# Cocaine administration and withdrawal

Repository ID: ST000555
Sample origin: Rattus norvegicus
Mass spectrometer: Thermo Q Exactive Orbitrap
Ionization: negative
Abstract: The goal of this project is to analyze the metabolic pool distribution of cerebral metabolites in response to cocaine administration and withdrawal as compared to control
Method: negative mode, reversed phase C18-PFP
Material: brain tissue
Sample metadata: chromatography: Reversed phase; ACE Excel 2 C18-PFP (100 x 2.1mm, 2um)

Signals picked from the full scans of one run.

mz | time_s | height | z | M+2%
351.3 | 262 | 9.2e3 | 1 | -
342.0 | 262 | 7.3e3 | - | -
206.2 | 263 | 1.1e4 | - | -
229.0 | 263 | 1.3e4 | - | -
391.0 | 264 | 1.4e4 | 1 | -
496.8 | 264 | 9.3e3 | - | -
142.1 | 264 | 3.7e4 | - | -
307.2 | 264 | 2.7e4 | 1 | -
413.2 | 264 | 8.6e3 | - | -
331.2 | 265 | 2.0e4 | 1 | -
395.2 | 265 | 4.8e4 | 1 | -
297.3 | 265 | 1.2e4 | 1 | -
346.1 | 265 | 9.6e3 | - | -
459.3 | 265 | 8.6e3 | - | -
350.3 | 266 | 5.8e3 | - | -
311.3 | 266 | 8.2e3 | - | -
582.2 | 267 | 6.1e3 | - | -
235.2 | 267 | 2.0e4 | - | -
187.1 | 267 | 7.0e3 | - | -
304.2 | 267 | 6.9e3 | - | -
581.3 | 267 | 6.5e3 | - | -
188.2 | 267 | 5.7e3 | - | -
444.3 | 268 | 5.2e4 | 1 | -
493.3 | 268 | 2.7e4 | - | -
255.2 | 268 | 1.9e4 | 1 | -
466.2 | 268 | 8.7e3 | - | -
621.2 | 268 | 6.1e3 | - | -
239.1 | 268 | 7.2e3 | - | -
355.2 | 269 | 1.9e4 | - | -
356.8 | 269 | 7.2e3 | - | -
955.0 | 270 | 1.5e4 | - | -
493.3 | 271 | 4.3e4 | 1 | 10
235.3 | 271 | 3.2e4 | - | -
515.3 | 271 | 3.0e4 | 1 | 11
598.9 | 271 | 1.3e4 | 1 | -
550.3 | 271 | 6.7e3 | 1 | -
528.3 | 271 | 1.2e4 | 1 | 15
987.6 | 271 | 6.5e3 | - | -
555.3 | 271 | 6.2e3 | - | -
931.9 | 271 | 5.8e3 | - | -
424.3 | 272 | 3.0e4 | 1 | -
439.2 | 272 | 9.5e3 | - | -
355.3 | 272 | 2.1e4 | - | -
166.2 | 272 | 2.0e4 | - | -
367.3 | 272 | 8.9e3 | - | -
461.2 | 272 | 6.0e3 | - | -
268.1 | 272 | 5.9e3 | - | -
444.3 | 273 | 2.2e4 | 1 | 25
244.1 | 273 | 7.4e3 | - | -
607.4 | 273 | 6.2e3 | 1 | -
281.2 | 273 | 5.6e3 | - | -
390.3 | 273 | 5.4e3 | - | -
341.2 | 273 | 4.0e4 | 1 | -
436.2 | 273 | 1.0e4 | - | -
211.1 | 274 | 1.9e4 | 1 | -
736.5 | 274 | 9.3e3 | 1 | 26
228.4 | 274 | 6.8e3 | - | -
174.2 | 274 | 7.7e3 | - | -
366.2 | 275 | 1.0e4 | - | -
397.3 | 275 | 2.1e4 | - | -
403.3 | 275 | 1.6e4 | 1 | -
283.3 | 275 | 1.0e4 | 1 | -
215.2 | 275 | 1.0e4 | - | -
307.2 | 276 | 8.7e3 | - | -
157.1 | 276 | 4.5e4 | - | -
337.3 | 276 | 1.4e4 | - | -
474.3 | 276 | 1.4e4 | - | -
338.3 | 276 | 8.1e3 | - | -
831.1 | 276 | 7.9e3 | - | -
906.2 | 276 | 7.1e3 | - | -
383.2 | 276 | 5.6e3 | - | -
424.3 | 277 | 1.1e4 | - | -
557.9 | 277 | 8.8e3 | 1 | -
476.3 | 277 | 7.6e3 | - | -
529.8 | 277 | 7.2e3 | - | -
770.4 | 277 | 7.0e3 | - | -
926.3 | 277 | 5.9e3 | - | -
335.2 | 277 | 3.7e4 | 1 | -
452.2 | 277 | 2.6e4 | 1 | -
262.1 | 277 | 1.4e4 | - | -
388.3 | 277 | 1.0e4 | 1 | -
264.2 | 277 | 9.0e3 | - | -
423.3 | 277 | 6.6e3 | - | -
898.8 | 277 | 1.2e4 | - | -
278.2 | 277 | 1.1e4 | - | -
291.1 | 277 | 9.0e3 | - | -
472.0 | 277 | 5.6e3 | - | -
621.6 | 278 | 3.0e4 | 1 | -
310.3 | 278 | 7.7e3 | - | -
643.5 | 278 | 7.1e3 | 1 | -
446.3 | 278 | 9.2e3 | - | -
329.2 | 278 | 6.3e3 | - | -
588.0 | 279 | 1.8e4 | - | -
463.4 | 279 | 7.4e3 | - | -
609.4 | 279 | 1.6e4 | 1 | -
227.2 | 279 | 1.2e4 | - | -
631.2 | 279 | 9.5e3 | 1 | -
378.2 | 279 | 8.6e3 | - | -
649.4 | 279 | 7.0e3 | 1 | -
653.3 | 279 | 7.0e3 | - | -
737.1 | 279 | 6.9e3 | 1 | -
558.3 | 279 | 6.5e3 | - | -
421.2 | 279 | 6.2e3 | - | -
787.1 | 279 | 5.7e3 | 1 | -
299.3 | 280 | 3.1e4 | 1 | -
377.1 | 280 | 1.9e4 | - | -
416.3 | 280 | 1.0e4 | - | -
771.3 | 280 | 7.2e3 | - | -
586.2 | 280 | 6.8e3 | - | -
404.3 | 280 | 6.3e3 | - | -
497.3 | 280 | 6.1e3 | - | -
376.4 | 280 | 5.9e3 | - | -
405.3 | 280 | 5.7e3 | - | -
416.9 | 280 | 2.9e4 | 1 | -
667.3 | 280 | 1.8e4 | 1 | -
439.2 | 280 | 1.3e4 | - | -
522.8 | 280 | 1.1e4 | - | -
671.3 | 280 | 7.3e3 | 1 | -
373.2 | 280 | 7.2e3 | - | -
689.3 | 280 | 6.2e3 | 1 | -
351.3 | 280 | 6.1e3 | - | -
903.5 | 281 | 8.4e3 | - | -
734.0 | 281 | 7.2e3 | - | -
440.4 | 281 | 7.2e3 | - | -
865.2 | 281 | 6.0e3 | 1 | -
593.2 | 281 | 7.2e3 | - | -
87.0 | 281 | 6.6e3 | - | -
498.4 | 282 | 5.5e3 | - | -
364.3 | 283 | 4.5e4 | 1 | -
448.0 | 283 | 1.2e4 | - | -
253.2 | 283 | 7.7e3 | - | -
887.6 | 283 | 6.6e3 | - | -
167.0 | 283 | 1.2e4 | - | -
357.3 | 284 | 4.1e4 | 1 | -
422.3 | 284 | 3.9e4 | 1 | -
271.2 | 284 | 2.1e4 | 1 | -
339.3 | 284 | 1.8e4 | - | -
211.1 | 284 | 6.3e3 | - | -
399.2 | 284 | 3.4e4 | 1 | -
482.5 | 284 | 1.2e4 | - | -
283.2 | 284 | 9.3e3 | - | -
188.2 | 284 | 2.8e4 | 1 | -
505.3 | 284 | 1.0e4 | - | -
301.2 | 284 | 1.0e4 | 1 | -
484.1 | 284 | 6.6e3 | - | -
483.1 | 285 | 6.3e3 | - | -
370.4 | 285 | 6.2e3 | - | -
250.8 | 286 | 1.2e4 | - | -
380.2 | 286 | 5.8e3 | - | -
303.2 | 287 | 2.0e4 | 1 | -
425.1 | 287 | 1.7e4 | 1 | -
320.2 | 287 | 1.1e4 | - | -
920.7 | 287 | 1.0e4 | - | -
340.3 | 287 | 6.6e3 | - | -
193.1 | 287 | 5.8e3 | - | -
789.3 | 287 | 5.7e3 | - | -
356.2 | 287 | 1.2e4 | - | -
281.2 | 287 | 1.0e4 | 1 | -
309.2 | 287 | 6.5e3 | - | -
391.2 | 287 | 6.2e3 | - | -
101.0 | 288 | 1.1e4 | - | -
334.5 | 288 | 1.0e4 | - | -
363.0 | 288 | 7.8e3 | - | -
272.9 | 288 | 7.5e3 | - | -
324.2 | 288 | 5.7e3 | - | -
359.3 | 288 | 3.1e4 | 1 | -
227.1 | 288 | 1.4e4 | - | -
502.3 | 288 | 8.1e3 | - | -
375.3 | 288 | 6.9e3 | - | -
228.3 | 288 | 6.3e3 | - | -
401.1 | 288 | 6.2e3 | - | -
464.1 | 288 | 5.8e3 | - | -
374.3 | 289 | 1.4e4 | - | -
348.1 | 289 | 1.0e4 | - | -
350.1 | 289 | 7.3e3 | - | -
315.2 | 289 | 1.3e4 | - | -
506.1 | 289 | 9.9e3 | - | -
209.2 | 289 | 9.2e3 | - | -
528.0 | 289 | 6.4e3 | - | -
679.6 | 289 | 5.7e3 | - | -
406.3 | 290 | 3.2e4 | 1 | -
428.3 | 290 | 1.3e4 | - | -
402.3 | 290 | 1.2e4 | - | -
369.3 | 290 | 1.1e4 | - | -
477.2 | 290 | 9.8e3 | 1 | -
317.2 | 290 | 8.4e3 | - | -
981.2 | 290 | 6.3e3 | - | -
471.4 | 290 | 6.1e3 | - | -
512.0 | 290 | 5.8e3 | - | -
327.2 | 290 | 1.2e4 | - | -
859.5 | 290 | 9.7e3 | - | -
345.5 | 291 | 3.2e4 | - | -
344.6 | 291 | 2.9e4 | - | -
379.3 | 291 | 2.7e4 | - | -
343.5 | 291 | 1.7e4 | - | -
367.4 | 291 | 9.5e3 | - | -
857.2 | 291 | 2.0e4 | - | -
342.4 | 291 | 1.1e4 | - | -
341.5 | 291 | 7.5e3 | - | -
999.8 | 292 | 2.9e4 | - | -
335.2 | 292 | 4.2e4 | 1 | -
213.2 | 292 | 3.7e4 | 1 | -
337.3 | 292 | 2.5e4 | 1 | 25
693.5 | 292 | 2.2e4 | 1 | 20
563.3 | 292 | 2.0e4 | 1 | 21
270.3 | 292 | 2.0e4 | 1 | -
419.0 | 292 | 1.8e4 | - | -
585.3 | 292 | 9.9e3 | - | -
441.2 | 292 | 8.6e3 | - | -
346.4 | 292 | 7.3e3 | - | -
861.7 | 292 | 6.6e3 | - | -
326.3 | 292 | 6.3e3 | - | -
952.8 | 292 | 6.1e3 | - | -
899.3 | 292 | 5.4e3 | - | -
239.2 | 292 | 9.3e3 | - | -
287.2 | 293 | 5.0e4 | 1 | -
355.2 | 293 | 1.1e4 | - | -
309.2 | 293 | 8.1e3 | - | -
180.2 | 293 | 6.0e3 | - | -
431.3 | 293 | 5.9e3 | - | -
394.3 | 293 | 2.2e4 | - | -
348.3 | 293 | 1.1e4 | - | -
455.4 | 293 | 1.1e4 | - | -
986.5 | 293 | 7.9e3 | - | -
503.4 | 293 | 6.7e3 | - | -
395.3 | 294 | 1.6e4 | 1 | -
357.2 | 294 | 1.3e4 | - | -
491.4 | 294 | 8.2e3 | - | -
503.1 | 294 | 7.3e3 | - | -
586.3 | 294 | 6.7e3 | - | -
381.2 | 294 | 3.5e4 | 1 | 28
236.2 | 294 | 3.4e4 | 1 | -
380.2 | 294 | 3.0e4 | - | -
229.2 | 294 | 1.6e4 | - | -
987.3 | 294 | 1.3e4 | - | -
520.4 | 294 | 8.0e3 | - | -
358.4 | 294 | 7.0e3 | - | -
418.1 | 294 | 6.4e3 | - | -
549.3 | 294 | 5.8e3 | - | -
553.0 | 294 | 5.5e3 | - | -
215.2 | 294 | 4.5e4 | - | -
187.3 | 294 | 1.8e4 | - | -
303.0 | 294 | 1.2e4 | - | -
281.2 | 294 | 1.1e4 | - | -
195.1 | 294 | 1.1e4 | - | -
608.9 | 294 | 8.8e3 | 1 | -
307.2 | 294 | 7.5e3 | - | -
260.0 | 294 | 7.3e3 | - | -
791.0 | 294 | 7.2e3 | - | -
223.1 | 294 | 7.1e3 | - | -
800.4 | 294 | 6.0e3 | - | -
257.2 | 295 | 1.5e4 | 1 | -
373.4 | 295 | 5.7e3 | - | -
311.3 | 295 | 1.9e4 | - | -
183.2 | 295 | 9.7e3 | - | -
483.2 | 295 | 7.7e3 | - | -
378.3 | 295 | 7.7e3 | - | -
794.9 | 295 | 6.6e3 | - | -
950.6 | 295 | 5.6e3 | - | -
171.1 | 296 | 5.2e4 | 1 | -
377.2 | 296 | 1.4e4 | - | -
535.4 | 296 | 1.2e4 | 1 | -
386.8 | 296 | 8.7e3 | - | -
347.1 | 296 | 5.9e3 | - | -
323.3 | 296 | 5.8e3 | - | -
390.3 | 296 | 5.7e3 | - | -
624.4 | 296 | 5.5e3 | - | -
376.3 | 296 | 2.8e4 | - | -
505.3 | 296 | 6.3e3 | - | -
360.3 | 296 | 6.0e3 | - | -
250.2 | 297 | 2.0e4 | - | -
315.3 | 297 | 8.8e3 | - | -
342.1 | 297 | 7.9e3 | - | -
894.3 | 297 | 7.0e3 | - | -
253.2 | 297 | 1.7e4 | - | -
371.2 | 297 | 9.0e3 | - | -
343.1 | 297 | 6.1e3 | - | -
319.3 | 298 | 1.9e4 | 1 | -
421.4 | 298 | 5.8e3 | - | -
339.3 | 298 | 2.4e4 | 1 | -
211.2 | 298 | 1.4e4 | - | -
285.3 | 298 | 9.8e3 | - | -
327.3 | 298 | 7.9e3 | - | -
454.4 | 298 | 6.6e3 | - | -
358.3 | 298 | 6.5e3 | - | -
449.2 | 299 | 3.3e4 | 1 | -
399.3 | 299 | 1.5e4 | - | -
487.3 | 299 | 6.8e3 | - | -
203.2 | 299 | 6.7e3 | - | -
322.3 | 299 | 6.5e3 | - | -
374.3 | 299 | 5.5e3 | - | -
519.3 | 299 | 2.2e4 | 1 | 29
475.2 | 299 | 1.7e4 | 1 | -
400.4 | 299 | 1.7e4 | - | -
917.9 | 299 | 1.0e4 | 1 | -
344.3 | 299 | 8.1e3 | - | -
361.2 | 299 | 6.8e3 | - | -
350.3 | 299 | 6.4e3 | - | -
916.8 | 299 | 6.2e3 | - | -
862.5 | 299 | 5.6e3 | - | -
625.2 | 299 | 5.6e3 | - | -
497.2 | 299 | 3.7e4 | 1 | 25
248.2 | 299 | 2.7e4 | - | -
422.2 | 299 | 2.5e4 | - | -
325.3 | 299 | 1.9e4 | - | -
277.2 | 299 | 1.4e4 | - | -
536.4 | 299 | 1.4e4 | 1 | -
601.7 | 299 | 7.9e3 | - | -
550.4 | 299 | 7.5e3 | - | -
432.4 | 299 | 7.1e3 | - | -
287.2 | 299 | 7.0e3 | - | -
916.4 | 299 | 5.8e3 | - | -
803.4 | 300 | 2.9e4 | 1 | 27
444.3 | 300 | 2.7e4 | - | -
195.1 | 300 | 2.2e4 | - | -
510.2 | 300 | 1.5e4 | - | -
464.4 | 300 | 1.4e4 | - | -
802.8 | 300 | 1.0e4 | - | -
825.4 | 300 | 9.6e3 | - | -
868.9 | 300 | 8.4e3 | - | -
247.2 | 300 | 6.6e3 | - | -
466.5 | 300 | 6.4e3 | - | -
501.3 | 300 | 6.2e3 | - | -
886.6 | 300 | 6.1e3 | - | -
343.4 | 300 | 2.3e4 | - | -
477.2 | 300 | 1.2e4 | - | -
268.4 | 300 | 9.6e3 | - | -
845.3 | 300 | 7.2e3 | - | -
827.5 | 300 | 5.8e3 | - | -
980.8 | 300 | 5.7e3 | - | -
833.3 | 300 | 5.6e3 | 1 | -
292.0 | 301 | 2.2e4 | - | -
355.2 | 301 | 1.8e4 | - | -
915.3 | 301 | 1.6e4 | - | -
454.1 | 301 | 1.2e4 | - | -
467.0 | 301 | 1.2e4 | - | -
786.6 | 301 | 1.1e4 | - | -
945.8 | 301 | 9.8e3 | - | -
473.3 | 301 | 7.3e3 | - | -
558.2 | 301 | 6.7e3 | - | -
437.2 | 301 | 6.7e3 | - | -
853.3 | 301 | 6.2e3 | 1 | -
878.4 | 301 | 5.5e3 | - | -
837.7 | 301 | 4.8e4 | 1 | 20
815.3 | 301 | 4.4e4 | 1 | 17
257.2 | 301 | 3.5e4 | 1 | -
239.2 | 301 | 2.6e4 | - | -
943.3 | 301 | 2.1e4 | - | -
313.3 | 301 | 1.7e4 | - | -
429.3 | 301 | 1.5e4 | - | -
831.4 | 301 | 1.4e4 | 1 | -
539.0 | 301 | 1.2e4 | 1 | -
859.6 | 301 | 1.2e4 | 1 | -
217.2 | 301 | 1.1e4 | - | -
556.5 | 301 | 9.6e3 | - | -
513.3 | 301 | 9.1e3 | - | -
752.8 | 301 | 7.6e3 | 1 | -
530.5 | 301 | 7.5e3 | - | -
700.0 | 301 | 7.1e3 | - | -
557.4 | 301 | 6.2e3 | - | -
922.4 | 301 | 6.1e3 | - | -
558.7 | 301 | 5.7e3 | - | -
285.0 | 302 | 3.5e4 | - | -
447.2 | 302 | 3.2e4 | 1 | -
211.1 | 302 | 1.9e4 | - | -
512.9 | 302 | 1.4e4 | - | -
981.3 | 302 | 9.0e3 | - | -
619.2 | 302 | 8.3e3 | - | -
443.4 | 302 | 7.8e3 | - | -
465.2 | 302 | 7.4e3 | - | -
927.5 | 302 | 6.3e3 | - | -
316.2 | 302 | 4.6e4 | - | -
227.2 | 302 | 4.2e4 | 1 | -
341.3 | 302 | 3.8e4 | 1 | -
195.0 | 302 | 2.4e4 | - | -
449.2 | 302 | 1.9e4 | 1 | -
532.3 | 302 | 1.0e4 | 1 | -
905.0 | 302 | 9.2e3 | - | -
511.3 | 302 | 8.1e3 | - | -
418.3 | 302 | 7.4e3 | - | -
314.2 | 302 | 7.4e3 | - | -
531.4 | 302 | 6.9e3 | - | -
170.2 | 302 | 6.9e3 | - | -
893.6 | 302 | 6.6e3 | - | -
995.4 | 302 | 6.1e3 | - | -
951.5 | 302 | 5.8e3 | - | -
794.2 | 302 | 5.5e3 | - | -
235.2 | 302 | 2.9e4 | - | -
299.3 | 302 | 1.9e4 | 1 | -
896.3 | 302 | 9.8e3 | - | -
901.3 | 302 | 6.2e3 | - | -
573.2 | 302 | 5.6e3 | - | -
370.4 | 302 | 5.6e3 | - | -
506.3 | 302 | 5.6e3 | - | -
607.5 | 303 | 1.8e4 | 1 | -
914.4 | 303 | 1.2e4 | - | -
145.0 | 303 | 1.1e4 | - | -
722.6 | 303 | 7.7e3 | - | -
857.8 | 303 | 7.6e3 | - | -
956.2 | 303 | 7.4e3 | - | -
